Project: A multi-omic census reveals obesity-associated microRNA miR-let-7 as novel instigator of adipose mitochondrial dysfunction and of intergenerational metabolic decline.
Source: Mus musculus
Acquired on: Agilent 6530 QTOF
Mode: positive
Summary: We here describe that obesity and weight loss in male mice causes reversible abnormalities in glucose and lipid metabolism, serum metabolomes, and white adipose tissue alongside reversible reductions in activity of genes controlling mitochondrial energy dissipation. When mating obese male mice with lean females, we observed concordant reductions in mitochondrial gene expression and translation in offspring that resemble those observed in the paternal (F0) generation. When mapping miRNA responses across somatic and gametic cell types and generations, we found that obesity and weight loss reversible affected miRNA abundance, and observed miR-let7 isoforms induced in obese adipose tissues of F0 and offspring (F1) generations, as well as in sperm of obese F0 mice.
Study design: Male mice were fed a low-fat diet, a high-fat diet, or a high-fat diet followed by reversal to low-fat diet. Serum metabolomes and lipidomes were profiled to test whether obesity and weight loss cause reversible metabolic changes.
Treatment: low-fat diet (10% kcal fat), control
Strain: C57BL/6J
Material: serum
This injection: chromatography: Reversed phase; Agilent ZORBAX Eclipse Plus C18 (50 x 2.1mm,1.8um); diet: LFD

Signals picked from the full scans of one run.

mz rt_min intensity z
427.165 1.80 1.3e3 -
211.986 1.80 1.1e3 -
215.981 1.80 1.0e3 -
159.028 1.80 1.0e3 -
323.106 1.80 9.1e2 -
401.026 1.80 8.9e2 -
406.102 1.80 8.7e2 -
456.115 1.80 8.3e2 -
135.106 1.80 7.7e2 -
434.130 1.80 7.5e2 -
457.121 1.80 7.0e2 -
198.006 1.80 2.2e3 -
393.034 1.80 1.8e3 -
296.990 1.80 1.6e3 -
344.126 1.80 1.1e3 -
466.042 1.80 7.0e2 -
379.046 1.81 3.4e3 1
119.035 1.81 2.3e3 -
156.983 1.81 1.9e3 -
441.082 1.81 1.4e3 -
115.076 1.81 9.9e2 -
55.018 1.81 9.4e2 -
428.080 1.81 7.5e2 -
179.054 1.81 7.3e2 -
408.003 1.81 1.3e3 1
255.004 1.82 3.2e3 1
90.504 1.82 1.3e3 -
211.983 1.82 1.2e3 -
111.014 1.82 8.0e2 -
182.030 1.82 1.9e3 -
353.017 1.82 1.5e3 -
330.999 1.82 9.1e2 -
188.998 1.83 2.3e3 -
174.955 1.83 1.2e3 -
130.081 1.83 1.2e3 -
337.044 1.83 9.6e2 -
170.091 1.83 9.0e2 -
230.025 1.84 2.4e3 -
98.984 1.84 1.2e3 -
224.126 1.84 1.1e3 -
126.019 1.84 1.1e3 -
230.983 1.84 9.7e2 -
76.040 1.84 7.1e2 -
169.058 1.84 2.8e3 -
262.036 1.84 1.3e3 -
263.076 1.84 1.2e3 -
289.031 1.84 8.1e2 -
147.077 1.85 3.0e3 -
130.007 1.85 1.8e3 -
262.130 1.85 1.6e3 -
238.977 1.85 8.2e2 -
158.004 1.85 3.4e3 -
316.137 1.85 3.1e3 -
154.049 1.85 2.7e3 -
186.073 1.85 9.1e2 -
122.965 1.85 6.9e2 -
116.976 1.85 6.9e2 -
361.137 1.86 3.8e3 1
90.055 1.86 2.9e3 -
348.142 1.86 1.2e3 -
139.964 1.86 9.6e2 -
248.151 1.86 8.6e2 -
223.990 1.86 8.3e2 -
86.059 1.86 7.1e2 -
288.201 1.86 6.8e2 -
119.037 1.87 2.0e3 -
261.029 1.87 1.5e3 -
119.088 1.87 8.7e2 -
191.121 1.87 8.3e2 -
210.114 1.87 7.7e2 -
219.040 1.87 6.8e2 -
128.069 1.87 9.6e2 -
365.071 1.87 9.5e2 -
176.028 1.87 9.4e2 -
410.094 1.87 8.3e2 -
208.064 1.87 7.1e2 -
203.974 1.88 8.8e2 -
357.998 1.88 8.2e2 -
589.118 1.89 1.2e3 -
359.090 1.89 9.7e2 -
243.026 1.89 8.6e2 -
289.024 1.89 7.3e2 -
247.048 1.89 4.0e3 -
262.015 1.89 3.4e3 -
189.009 1.89 2.1e3 -
147.108 1.89 1.2e3 -
204.979 1.89 1.1e3 -
69.034 1.89 8.9e2 -
123.054 1.89 8.7e2 -
366.064 1.89 8.6e2 -
105.012 1.89 7.8e2 -
351.088 1.90 3.3e3 -
61.008 1.90 2.7e3 -
105.054 1.90 2.6e3 -
275.049 1.90 1.8e3 -
43.018 1.90 1.4e3 -
185.040 1.90 1.4e3 -
234.061 1.90 1.3e3 -
338.115 1.90 1.1e3 -
237.086 1.90 1.0e3 -
133.927 1.90 8.3e2 -
164.993 1.90 8.2e2 -
217.000 1.90 7.0e2 -
241.027 1.90 3.1e3 -
113.964 1.90 2.5e3 -
175.018 1.90 2.2e3 -
307.083 1.90 1.2e3 -
231.072 1.90 1.0e3 -
147.024 1.90 1.0e3 -
133.010 1.90 8.9e2 -
455.090 1.90 8.3e2 -
195.995 1.90 8.0e2 -
263.077 1.91 1.5e3 -
184.031 1.91 1.0e3 -
441.298 1.91 7.4e2 -
221.025 1.91 8.6e2 -
173.026 1.91 8.4e2 -
61.041 1.92 9.1e2 -
225.001 1.92 7.9e2 -
198.076 1.92 3.4e3 -
186.076 1.92 9.6e2 -
158.081 1.93 1.4e3 -
110.013 1.93 8.2e2 -
353.095 1.95 1.4e3 -
301.144 1.95 1.2e3 -
154.083 1.95 3.8e3 -
432.238 1.95 1.6e3 -
549.342 1.95 1.1e3 -
87.177 1.95 1.1e3 -
363.123 1.95 9.0e2 -
329.140 1.95 8.8e2 -
342.168 1.95 8.2e2 -
285.178 1.95 7.2e2 -
203.053 1.96 3.0e3 -
448.207 1.96 2.2e3 -
232.026 1.96 2.2e3 -
418.250 1.96 1.7e3 -
440.232 1.96 1.5e3 -
333.160 1.96 1.0e3 -
470.193 1.96 1.0e3 -
175.119 1.96 8.8e2 -
216.055 1.96 1.5e3 -
221.997 1.96 9.1e2 -
243.978 1.96 8.4e2 -
317.122 1.97 1.1e3 -
504.258 1.98 1.2e3 -
364.120 1.98 8.5e2 -
223.996 1.98 7.3e2 -
419.314 1.98 9.2e2 -
110.010 1.98 8.1e2 -
194.116 1.98 7.8e2 -
196.059 1.98 7.7e2 -
113.035 1.99 2.3e3 -
99.045 1.99 1.1e3 -
252.635 1.99 8.9e2 -
193.097 2.00 2.1e3 -
117.057 2.00 8.9e2 -
428.079 2.00 3.3e3 -
117.054 2.00 1.1e3 -
96.962 2.00 7.8e2 -
90.009 2.00 7.2e2 -
174.957 2.01 1.1e3 -
139.966 2.01 8.6e2 -
314.134 2.01 1.7e3 -
130.046 2.01 1.0e3 -
223.991 2.01 9.7e2 -
144.056 2.01 9.4e2 -
213.984 2.01 7.3e2 -
156.980 2.01 7.0e2 -
174.122 2.02 1.1e3 -
147.111 2.02 9.5e2 -
340.159 2.02 7.4e2 -
316.137 2.02 3.3e3 1
184.989 2.02 8.1e2 -
151.037 2.02 7.5e2 -
174.036 2.02 7.2e2 -
110.009 2.03 1.4e3 -
196.098 2.03 8.8e2 -
90.507 2.03 1.3e3 -
195.995 2.03 8.1e2 -
124.086 2.03 7.8e2 -
135.002 2.03 7.4e2 -
152.025 2.03 7.0e2 -
186.074 2.05 1.4e3 -
174.954 2.05 1.1e3 -
307.070 2.05 8.4e2 -
184.055 2.05 1.3e3 -
134.102 2.06 9.9e2 -
154.972 2.06 9.0e2 -
442.097 2.06 8.0e2 -
233.060 2.06 2.1e3 -
274.128 2.06 1.8e3 -
127.038 2.06 1.7e3 -
273.155 2.06 1.7e3 -
241.028 2.06 1.4e3 -
185.040 2.06 1.2e3 -
189.008 2.06 9.5e2 -
163.061 2.06 7.0e2 -
313.042 2.07 2.7e3 1
87.045 2.07 2.0e3 -
335.028 2.07 1.7e3 -
320.052 2.07 1.1e3 -
216.048 2.07 9.2e2 -
445.078 2.07 8.6e2 -
419.312 2.07 8.2e2 -
165.006 2.07 7.2e2 -
200.001 2.07 2.5e3 -
329.012 2.07 2.1e3 -
149.019 2.07 2.0e3 -
225.001 2.07 7.7e2 -
130.965 2.08 8.5e2 -
59.057 2.08 7.7e2 -
103.039 2.08 1.6e3 -
123.056 2.08 7.5e2 -
289.070 2.09 1.7e3 -
198.000 2.09 9.5e2 -
142.961 2.09 7.0e2 -
153.065 2.10 3.9e3 -
311.053 2.10 1.2e3 -
116.974 2.10 8.2e2 -
243.095 2.10 4.2e3 1
176.052 2.10 9.1e2 -
574.164 2.11 2.0e3 -
223.988 2.11 9.7e2 -
511.176 2.11 1.2e3 1
443.126 2.12 1.2e3 -
369.013 2.12 1.1e3 -
215.140 2.12 1.0e3 -
130.968 2.12 8.6e2 -
61.036 2.12 8.5e2 -
313.047 2.12 7.4e2 -
575.130 2.12 2.1e3 -
537.172 2.12 2.0e3 1
159.024 2.12 1.8e3 -
309.043 2.12 1.0e3 -
367.149 2.12 9.1e2 -
389.133 2.12 8.9e2 -
101.078 2.12 8.2e2 -
408.149 2.13 3.5e3 -
203.051 2.13 1.5e3 -
404.130 2.13 3.1e3 1
263.075 2.14 1.3e3 -
167.012 2.14 1.3e3 -
130.526 2.14 9.9e2 -
183.988 2.14 7.3e2 -
84.960 2.14 1.2e3 -
224.127 2.14 1.1e3 -
280.995 2.14 6.9e2 -
142.962 2.15 1.2e3 -
195.994 2.15 9.6e2 -
124.088 2.15 8.2e2 -
140.959 2.16 7.6e2 -
234.133 2.16 1.6e3 -
130.045 2.16 1.1e3 -
419.317 2.16 7.9e2 -
204.125 2.17 1.6e3 -
164.075 2.17 4.0e3 -
159.966 2.17 8.0e2 -
135.005 2.18 9.5e2 -
147.110 2.18 9.5e2 -
959.965 2.18 9.4e2 -
101.080 2.18 8.7e2 -
154.971 2.18 1.0e3 -
61.040 2.18 9.8e2 -
194.117 2.19 1.0e3 -
151.036 2.19 9.9e2 -
130.971 2.19 8.0e2 -
144.034 2.19 1.0e3 -
136.053 2.20 3.2e3 -
153.065 2.20 2.5e3 -
124.085 2.20 1.1e3 -
326.088 2.20 9.9e2 -
147.073 2.21 1.5e3 -
144.062 2.21 1.1e3 -
69.035 2.21 9.0e2 -
188.051 2.21 1.4e3 -
233.061 2.21 1.3e3 -
184.984 2.21 1.2e3 -
181.989 2.21 1.0e3 -
225.000 2.21 9.8e2 -
59.061 2.21 7.3e2 -
149.019 2.22 3.7e3 -
216.046 2.22 1.2e3 -
154.997 2.22 1.2e3 -
146.072 2.22 1.0e3 -
189.006 2.22 1.0e3 -
168.062 2.22 7.3e2 -
219.039 2.22 6.8e2 -
203.053 2.22 1.7e3 -
419.309 2.22 7.7e2 -
68.993 2.23 7.8e2 -
240.124 2.23 1.3e3 -
174.954 2.23 8.6e2 -
205.055 2.23 8.2e2 -
133.927 2.23 6.8e2 -
145.048 2.24 2.0e3 -
240.121 2.24 1.6e3 -
159.065 2.24 1.2e3 -
184.987 2.24 8.6e2 -
132.193 2.24 8.3e2 -
171.994 2.24 7.8e2 -
219.266 2.24 7.6e2 -
85.029 2.24 9.5e2 -
180.989 2.25 1.1e3 -
142.054 2.25 6.9e2 -
102.128 2.25 6.9e2 -
139.969 2.26 9.9e2 -
207.984 2.26 9.0e2 -
167.011 2.27 1.6e3 -
144.035 2.27 9.0e2 -
101.077 2.27 8.2e2 -
224.130 2.27 7.7e2 -
260.151 2.27 7.9e2 -
136.053 2.28 2.2e3 -
144.062 2.28 1.1e3 -
249.128 2.28 8.7e2 -
135.102 2.28 2.3e3 -
157.084 2.29 1.7e3 -
117.089 2.29 1.1e3 -
257.967 2.29 6.9e2 -
204.119 2.29 1.1e3 -
115.528 2.29 7.6e2 -
113.963 2.30 1.1e3 -
158.077 2.30 7.1e2 -
370.158 2.30 2.8e3 -
243.133 2.30 1.8e3 -
243.135 2.31 2.0e3 -
146.078 2.31 7.9e2 -
159.969 2.31 7.6e2 -
223.989 2.32 1.1e3 -
235.089 2.32 7.8e2 -
147.109 2.32 7.4e2 -
147.075 2.32 1.2e3 -
128.069 2.32 8.3e2 -
221.093 2.33 4.3e3 -
178.123 2.33 1.3e3 -
144.101 2.33 1.2e3 -
184.061 2.33 1.0e3 -
441.293 2.33 9.9e2 -
263.078 2.33 1.3e3 -
174.955 2.33 1.1e3 -
183.985 2.33 8.2e2 -
136.051 2.34 2.9e3 -
419.315 2.34 1.0e3 1
291.073 2.34 7.5e2 -
81.938 2.34 1.5e3 -
274.126 2.35 2.8e3 -
188.050 2.35 2.2e3 -
216.045 2.35 1.8e3 -
175.015 2.35 1.1e3 -
144.064 2.35 8.5e2 -
199.998 2.35 1.0e3 -
140.964 2.35 8.2e2 -
233.061 2.36 2.6e3 -
241.025 2.36 1.0e3 -
189.010 2.36 7.5e2 -
149.019 2.37 2.9e3 -
219.039 2.37 7.6e2 -
225.003 2.37 1.1e3 -
186.075 2.37 9.6e2 -
266.027 2.37 7.2e2 -
195.995 2.38 9.5e2 -
203.053 2.38 1.7e3 -
175.018 2.38 1.4e3 -
154.997 2.38 9.7e2 -
204.121 2.39 1.1e3 -
146.071 2.39 9.2e2 -
183.989 2.39 8.5e2 -
130.526 2.39 6.9e2 -
207.984 2.39 9.8e2 -
184.988 2.39 9.4e2 -
160.077 2.40 2.0e3 1
147.075 2.40 1.1e3 -
173.074 2.41 8.1e2 -
130.967 2.42 1.1e3 -
84.959 2.42 9.5e2 -
198.000 2.42 6.9e2 -
159.970 2.42 8.9e2 -
207.988 2.42 8.2e2 -
139.964 2.43 1.4e3 -
124.087 2.43 1.1e3 -
142.961 2.43 1.3e3 -
184.985 2.43 9.6e2 -
174.956 2.43 9.6e2 -
194.118 2.44 1.4e3 -
146.075 2.44 9.0e2 -
123.059 2.44 7.8e2 -
116.071 2.44 7.7e2 -
133.927 2.44 7.2e2 -
61.038 2.45 8.6e2 -
207.985 2.45 7.9e2 -
230.099 2.45 7.9e2 -
259.128 2.46 2.9e3 -
147.079 2.46 1.0e3 -
142.053 2.46 7.1e2 -
110.011 2.46 1.4e3 -
223.989 2.46 1.2e3 -
128.069 2.46 8.8e2 -
268.105 2.46 7.6e2 -
257.969 2.47 8.3e2 -
